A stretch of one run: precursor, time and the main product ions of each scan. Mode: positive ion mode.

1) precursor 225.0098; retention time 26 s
79.022	5
87.982	4
103.006	7
119.002	10
137.012	18
139.999	16
146.996	10
155.022	75
156.023	9
157.021	6
165.007	53
183.017	100
184.018	10
185.014	12

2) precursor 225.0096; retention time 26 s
79.021	8
103.006	13
119.001	18
137.012	25
139.999	13
146.996	17
155.022	84
156.024	9
157.020	8
165.007	53
183.017	100
184.019	10
185.014	12
218.984	7

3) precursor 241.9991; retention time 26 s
84.960	8
134.998	4
153.009	20
162.994	25
163.999	4
164.991	4
172.977	3
200.974	7
201.974	5
218.983	100
219.984	13
220.982	10

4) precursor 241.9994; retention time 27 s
134.999	4
153.009	14
162.994	31
164.993	4
182.965	4
190.989	4
200.973	8
218.984	100
219.984	21
220.981	16

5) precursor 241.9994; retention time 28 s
108.964	4
134.999	3
144.983	4
153.009	18
154.011	3
162.993	27
163.994	5
182.963	4
190.987	6
200.973	6
218.983	100
219.984	23
220.982	19
241.998	3

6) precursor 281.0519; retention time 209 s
81.046	4
82.053	7
122.071	34
123.079	100
281.051	22

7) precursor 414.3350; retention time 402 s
98.096	11
414.335	100

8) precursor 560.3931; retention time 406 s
98.096	1
398.353	1
558.378	16
560.393	100

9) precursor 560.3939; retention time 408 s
98.098	2
558.337	2
558.377	28
560.393	100

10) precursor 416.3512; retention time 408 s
98.096	13
416.352	100

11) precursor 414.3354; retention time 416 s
98.096	19
414.335	100

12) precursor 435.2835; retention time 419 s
91.053	4
106.030	6
123.055	100
124.060	5
435.284	60

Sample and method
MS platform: ESI-qQTOF Impact II
Preparation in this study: Ethyl acetate extraction of 7-day cultures in A1 medium, resuspended in DMSO; BEH C18 UPLC, Bruker Impact II qTOF, positive mode, data-dependent MS/MS.
Method: positive mode UPLC-MS/MS
Run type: medium control
Medium: A1 medium
Extract: ethyl acetate crude extract
Title: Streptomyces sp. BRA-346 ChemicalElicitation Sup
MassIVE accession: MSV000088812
